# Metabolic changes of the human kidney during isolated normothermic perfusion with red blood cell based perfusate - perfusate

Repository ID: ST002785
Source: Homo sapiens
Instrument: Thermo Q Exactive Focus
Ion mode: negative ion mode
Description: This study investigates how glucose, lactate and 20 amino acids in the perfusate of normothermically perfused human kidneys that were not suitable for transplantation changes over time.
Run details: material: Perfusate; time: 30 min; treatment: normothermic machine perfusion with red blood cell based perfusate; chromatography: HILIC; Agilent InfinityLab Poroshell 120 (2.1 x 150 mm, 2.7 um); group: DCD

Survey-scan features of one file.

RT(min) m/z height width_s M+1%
1.45 316.075 6.3e4 4 -
1.45 206.929 5.5e4 11 -
1.45 215.138 4.4e4 70 -
1.45 433.084 3.7e4 7 -
1.45 121.944 3.2e4 19 -
1.46 329.269 2.3e5 5 -
1.46 343.266 2.0e5 4 24
1.46 188.010 1.8e5 12 -
1.46 233.155 1.6e5 72 21
1.46 445.085 1.4e5 16 -
1.46 188.986 1.3e5 17 -
1.46 372.066 1.2e5 7 -
1.46 242.176 9.2e4 15 -
1.46 319.152 8.2e4 28 -
1.46 389.290 7.1e4 6 -
1.46 242.038 6.7e4 5 -
1.46 330.919 6.6e4 5 -
1.46 242.056 6.1e4 5 -
1.46 286.272 6.0e4 2 -
1.46 359.083 5.1e4 2 -
1.46 381.374 4.9e4 3 -
1.46 373.099 4.7e4 3 -
1.46 367.358 4.5e4 7 -
1.46 357.068 4.4e4 7 -
1.46 365.231 4.4e4 3 -
1.46 344.037 4.1e4 62 -
1.46 319.232 3.8e4 2 -
1.46 337.311 3.5e4 4 -
1.46 212.002 1.5e5 5 -
1.46 172.991 8.0e4 12 -
1.46 164.091 7.8e4 12 -
1.46 312.299 7.7e4 4 -
1.46 243.036 6.0e4 13 -
1.46 198.954 4.8e4 60 -
1.46 208.926 4.3e4 9 -
1.46 150.009 3.7e4 4 -
1.47 341.250 1.2e5 3 -
1.47 96.986 9.8e4 70 -
1.47 205.087 8.9e4 5 -
1.47 397.368 7.5e4 4 -
1.47 213.023 7.2e4 12 -
1.47 357.937 6.7e4 6 -
1.47 235.120 6.5e4 70 -
1.47 224.032 5.8e4 4 -
1.47 417.322 5.7e4 4 -
1.47 193.087 5.5e4 3 -
1.47 203.002 5.4e4 11 -
1.47 364.254 4.1e4 2 -
1.47 375.220 2.9e5 3 25
1.47 318.228 2.1e5 4 -
1.47 246.075 2.0e5 2 -
1.47 286.202 2.0e5 5 -
1.47 306.252 1.7e5 6 -
1.47 146.025 1.2e5 17 -
1.47 567.535 1.0e5 3 -
1.47 119.947 9.1e4 20 -
1.47 324.052 8.3e4 20 -
1.47 495.299 7.0e4 2 -
1.47 181.036 6.3e4 7 -
1.47 344.244 6.1e4 4 -
1.47 395.389 6.0e4 4 -
1.47 227.997 4.2e4 2 -
1.47 157.976 4.1e4 5 -
1.48 311.295 2.6e5 5 -
1.48 225.025 2.5e5 6 -
1.48 301.022 1.9e5 4 -
1.48 563.504 1.7e5 3 47
1.48 565.520 1.4e5 3 33
1.48 216.880 1.3e5 3 -
1.48 189.003 1.0e5 12 -
1.48 119.061 1.0e5 73 -
1.48 411.384 8.1e4 5 -
1.48 169.050 8.1e4 13 -
1.48 204.981 6.9e4 20 -
1.48 180.078 6.5e4 71 -
1.48 140.009 3.9e4 13 -
1.48 224.027 2.9e5 6 -
1.48 537.489 2.9e5 2 54
1.48 539.504 2.5e5 2 -
1.48 322.055 2.3e5 67 -
1.48 298.046 1.8e5 6 -
1.48 421.281 1.7e5 2 -
1.48 380.032 1.6e5 2 -
1.48 389.076 1.5e5 5 -
1.48 339.254 1.2e5 3 -
1.48 561.489 1.2e5 3 -
1.48 355.158 1.2e5 2 -
1.48 387.097 1.2e5 5 -
1.48 358.241 1.1e5 2 -
1.48 207.139 1.0e5 13 -
1.48 251.202 9.8e4 3 -
1.48 447.296 8.4e4 3 -
1.48 373.062 8.1e4 5 -
1.48 449.312 7.7e4 3 -
1.48 301.060 7.4e4 6 -
1.48 441.394 7.3e4 2 -
1.48 159.075 7.3e4 72 -
1.48 439.379 7.0e4 4 -
1.48 339.215 6.9e4 2 -
1.48 131.061 6.8e4 3 -
1.48 74.033 5.2e4 79 -
1.48 317.224 5.0e4 3 -
1.48 303.145 4.8e4 5 -
1.49 447.064 2.9e5 5 34
1.49 245.895 2.4e5 1 -
1.49 538.642 2.2e5 1 -
1.49 241.144 2.0e5 3 -
1.49 536.627 1.9e5 2 48
1.49 535.473 1.8e5 2 -
1.49 169.087 1.7e5 4 -
1.49 226.181 1.7e5 4 -
1.49 317.054 1.5e5 3 -
1.49 169.834 1.4e5 66 -
1.49 249.186 1.3e5 2 -
1.49 534.611 1.3e5 1 -
1.49 365.267 1.3e5 5 -
1.49 359.047 1.3e5 4 -
1.49 167.837 1.2e5 68 -
1.49 273.080 1.2e5 14 -
1.49 295.264 1.2e5 4 -
1.49 420.419 1.2e5 2 -
1.49 275.202 1.1e5 1 -
1.49 125.061 1.1e5 5 -
1.49 325.238 1.1e5 5 -
1.49 377.003 9.7e4 3 -
1.49 542.318 9.3e4 1 -
1.49 247.171 9.3e4 2 -
1.49 509.457 9.2e4 1 -
1.49 433.012 9.1e4 2 -
1.49 155.071 8.3e4 8 -
1.49 250.145 8.0e4 26 -
1.49 178.880 7.5e4 12 -
1.49 137.024 7.2e4 2 -
1.49 358.992 7.1e4 3 -
1.49 397.332 6.8e4 4 -
1.49 118.005 5.1e4 45 -
1.49 507.031 5.0e4 3 -
1.50 508.743 2.6e5 2 -
1.50 301.006 2.1e5 3 -
1.50 509.605 1.8e5 1 -
1.50 138.020 1.7e5 18 -
1.50 313.238 1.6e5 3 -
1.50 349.352 1.6e5 2 -
1.50 375.024 1.5e5 4 39
1.50 449.364 1.4e5 2 -
1.50 226.007 1.3e5 4 -
1.50 335.367 1.1e5 1 -
1.50 211.097 1.0e5 4 -
1.50 195.139 8.2e4 4 -
1.50 250.343 7.7e4 1 -
1.50 357.013 7.7e4 4 -
1.50 364.056 6.4e4 14 -
1.50 267.054 6.0e4 5 -
1.50 327.180 6.0e4 3 -
1.50 213.113 5.6e4 4 -
1.50 152.986 5.2e4 9 -
1.50 441.358 5.0e4 3 -
1.50 285.028 4.7e4 4 -
1.50 356.171 2.6e5 2 -
1.50 213.150 2.6e5 2 -
1.50 238.343 2.5e5 2 -
1.50 447.348 2.5e5 2 -
1.50 445.332 2.4e5 2 -
1.50 537.416 2.0e5 2 34
1.50 295.227 2.0e5 2 -
1.50 197.155 1.9e5 2 -
1.50 309.172 1.8e5 5 -
1.50 248.080 1.7e5 2 -
1.50 465.359 1.6e5 2 -
1.50 145.050 1.6e5 2 -
1.50 346.169 1.5e5 2 -
1.50 495.406 1.4e5 2 -
1.50 425.364 1.4e5 2 -
1.50 255.630 1.3e5 2 -
1.50 299.370 1.3e5 2 -
1.50 463.343 1.3e5 2 -
1.50 222.315 1.3e5 2 -
1.50 236.105 1.3e5 2 -
1.50 287.222 1.3e5 2 -
1.50 167.108 1.3e5 2 -
1.50 221.154 1.3e5 2 -
1.50 493.390 1.2e5 1 -
1.50 302.985 1.2e5 2 -
1.50 244.137 1.1e5 2 -
1.50 575.468 1.1e5 1 -
1.50 517.390 1.1e5 1 -
1.50 211.134 1.0e5 7 -
1.50 447.134 1.0e5 1 -
1.50 519.405 1.0e5 2 -
1.50 511.400 9.3e4 1 -
1.50 491.374 8.4e4 1 -
1.50 573.452 8.2e4 2 -
1.50 229.144 7.9e4 2 -
1.50 267.197 7.1e4 1 -
1.50 147.066 6.3e4 16 -
1.50 555.154 5.9e4 12 -
1.50 391.285 5.7e4 1 -
1.50 168.050 5.0e4 16 -
1.50 259.191 4.9e4 2 -
1.51 348.095 2.9e5 16 -
1.51 246.117 2.8e5 2 -
1.51 539.432 2.7e5 2 33
1.51 257.176 2.1e5 2 -
1.51 329.233 1.9e5 2 -
1.51 243.196 1.6e5 2 -
1.51 398.486 1.6e5 1 -
1.51 130.059 1.5e5 16 -
1.51 256.192 1.3e5 2 -
1.51 183.139 1.3e5 2 -
1.51 221.082 1.3e5 3 -
1.51 239.165 1.1e5 1 -
1.51 155.108 1.1e5 2 -
1.51 437.327 9.6e4 2 -
1.51 521.422 9.6e4 1 -
1.51 343.212 9.1e4 2 -
1.51 591.462 8.8e4 2 -
1.51 201.150 8.3e4 2 -
1.51 143.071 8.2e4 3 -
1.51 182.009 7.8e4 22 -
1.51 185.082 7.6e4 12 -
1.51 183.103 7.6e4 4 -
1.51 439.344 7.5e4 2 -
1.51 348.104 7.2e4 15 -
1.51 231.160 7.1e4 2 -
1.51 141.128 7.1e4 2 -
1.51 325.201 6.1e4 2 -
1.51 489.358 5.8e4 2 -
1.51 271.155 5.6e4 2 -
1.51 172.025 4.4e4 14 -
1.51 167.020 2.3e5 6 -
1.52 75.009 1.0e5 6 -
1.52 370.060 9.6e4 18 -
1.52 125.900 8.5e4 2 -
1.52 206.929 4.1e4 4 -
1.52 96.976 7.6e4 7 -
1.53 143.061 1.5e5 4 -
1.53 99.006 1.3e5 17 -
1.53 308.060 9.8e4 12 -
1.53 151.043 8.1e4 5 -
1.53 123.012 4.7e4 10 -
1.54 116.072 4.9e4 19 -
1.54 181.917 4.1e4 12 -
1.54 143.035 3.6e4 19 -
1.54 187.051 3.7e4 8 -
1.54 111.000 3.6e4 19 -
1.54 430.194 3.5e4 4 -
1.54 183.066 3.4e4 15 -
1.55 179.918 6.8e4 22 -
1.55 157.006 3.4e4 6 -
1.55 98.972 5.0e4 8 -
1.55 117.019 4.6e4 16 -
1.55 162.990 3.5e4 8 -
1.56 146.908 1.1e5 13 -
1.56 306.014 3.8e4 14 -
1.56 153.992 3.5e4 6 -
1.56 131.010 3.1e4 10 -
1.57 236.971 9.3e4 16 -
1.57 159.869 7.2e4 17 -
1.57 173.009 6.8e4 14 -
1.57 114.020 4.4e4 11 -
1.57 119.070 3.2e4 23 -
1.57 166.984 2.9e5 87 -
1.57 125.900 1.0e5 6 -
1.57 186.077 8.0e4 21 -
1.57 143.021 6.6e4 19 -
1.57 171.066 5.2e4 13 -
1.57 148.907 4.7e4 9 -
1.57 149.945 4.1e4 10 -
1.58 123.902 2.6e5 17 -
1.58 147.947 6.4e4 11 -
1.58 169.025 4.9e4 10 -
1.58 127.897 3.8e4 16 -
1.58 142.020 2.8e5 20 -
1.58 368.082 1.4e5 15 17
1.58 113.022 1.2e5 15 -
1.58 123.989 6.8e4 15 -
1.58 304.078 5.3e4 13 -
1.58 83.025 5.2e4 11 -
1.58 235.953 4.7e4 15 -
1.58 145.098 3.6e4 8 -
1.58 283.078 3.3e4 7 -
1.59 157.872 2.8e5 16 -
1.59 137.036 1.1e5 18 -
1.59 123.027 4.3e4 12 -
1.60 115.004 2.0e5 20 -
1.60 129.019 1.9e5 26 -
1.60 103.040 1.7e5 19 -
1.60 181.009 7.6e4 14 -
1.60 232.979 4.0e4 16 -
1.60 124.040 3.7e4 14 -
1.60 101.981 3.3e4 13 -
1.61 254.961 4.3e4 13 -
1.61 121.039 1.0e5 26 -
1.61 428.103 8.2e4 15 -
1.61 185.996 3.7e4 18 -
1.61 186.973 3.7e4 12 -
1.61 187.061 3.6e4 13 -
1.61 88.040 3.2e4 21 -
1.62 183.015 1.1e5 15 -
1.62 92.034 7.8e4 37 -
1.62 430.193 3.7e4 2 -
1.63 156.991 2.4e5 22 -
1.63 178.815 2.3e5 10 -
1.63 239.096 1.1e5 4 -
1.63 189.113 7.8e4 9 -
1.63 287.222 7.7e4 3 -
1.63 173.118 6.6e4 16 -
1.63 180.999 4.9e4 15 -
1.63 164.057 4.7e4 18 -
1.63 330.236 4.0e4 3 -
1.63 241.084 3.9e4 3 -
1.63 392.043 3.9e4 12 -
1.63 398.486 3.7e4 2 -
1.63 133.051 2.9e5 17 -
1.63 234.976 2.5e5 18 -
1.63 113.097 2.2e5 4 -
1.63 176.817 1.4e5 10 -
1.63 101.024 1.3e5 20 -
1.63 247.990 1.1e5 14 -
1.63 438.138 9.6e4 3 32
1.63 268.031 8.9e4 9 -
1.63 343.025 7.4e4 4 -
1.63 150.056 7.4e4 16 -
1.63 201.822 5.6e4 8 -
1.63 231.160 5.3e4 3 -
1.63 435.164 4.4e4 2 -
1.63 163.008 4.3e4 25 -
1.63 453.085 4.0e4 3 -
1.63 169.849 3.8e4 11 -
1.63 155.035 3.5e4 13 -
1.63 163.076 3.3e4 8 -
1.63 217.003 3.3e4 12 -
1.63 113.024 3.3e4 16 -
1.63 229.108 3.2e4 9 -
1.63 341.269 3.1e4 2 -
1.64 169.017 2.7e5 28 -
1.64 180.813 1.0e5 11 -
1.64 201.113 9.0e4 4 -
1.64 235.974 8.7e4 16 -
1.64 159.048 8.4e4 3 -
1.64 159.155 6.0e4 3 -
1.64 85.029 5.5e4 30 -
1.64 215.092 4.4e4 15 -
1.64 125.900 9.0e4 6 -
1.64 160.914 3.3e4 14 -
1.65 105.019 6.5e4 15 -
1.65 223.020 5.2e4 16 -
1.65 243.179 3.2e4 2 -
1.66 300.094 4.7e4 12 -
1.67 127.040 3.8e4 16 -
1.68 244.897 4.8e4 9 -
1.68 219.875 3.2e4 4 -
1.68 217.878 6.2e4 5 -
1.69 173.072 6.6e4 35 -
1.69 135.047 6.0e4 13 -
1.70 143.155 1.2e5 2 -
1.70 332.084 8.6e4 23 -
1.70 255.090 5.7e4 7 -
1.70 243.179 3.6e4 4 -
1.71 143.062 1.8e5 4 -
1.71 139.113 4.4e4 8 -
1.71 213.784 3.6e4 9 -
1.71 181.072 3.3e4 29 -
1.71 241.106 2.4e5 8 11
1.71 360.115 8.6e4 17 -
1.71 446.189 7.9e4 4 -
1.71 254.015 6.9e4 9 -
1.71 140.919 4.8e4 15 -
1.71 244.080 3.7e4 6 -
1.72 319.212 2.1e5 3 21
1.72 259.028 1.5e5 9 -
1.72 142.918 5.2e4 17 -
1.72 213.111 3.6e4 7 -
1.72 127.076 3.3e4 9 -
1.72 244.119 3.3e4 7 -
1.72 242.176 2.4e5 4 -
1.72 197.031 4.3e4 7 -
1.73 174.059 6.2e4 5 -
1.73 145.087 4.5e4 5 -
1.74 127.001 2.0e5 20 -
1.74 168.999 5.6e4 9 -
1.74 88.012 3.9e4 10 -
1.74 190.859 1.1e5 10 -
1.74 192.856 8.1e4 9 -
1.74 125.900 6.4e4 7 -
1.74 117.056 5.8e4 18 -
1.74 344.037 5.3e4 9 -
1.74 432.151 4.7e4 6 -
1.74 214.022 4.5e4 19 -
1.74 243.135 3.7e4 19 -
1.75 245.895 2.1e5 10 -
1.75 229.119 7.1e4 16 -
1.75 218.876 2.3e5 7 -
1.75 171.832 9.8e4 11 -
1.77 193.854 2.2e5 6 -
1.77 169.834 2.0e5 8 -
1.77 143.868 5.0e4 6 -
1.77 208.935 3.6e4 6 -
1.77 167.837 1.6e5 9 -
1.77 136.863 1.6e5 20 -
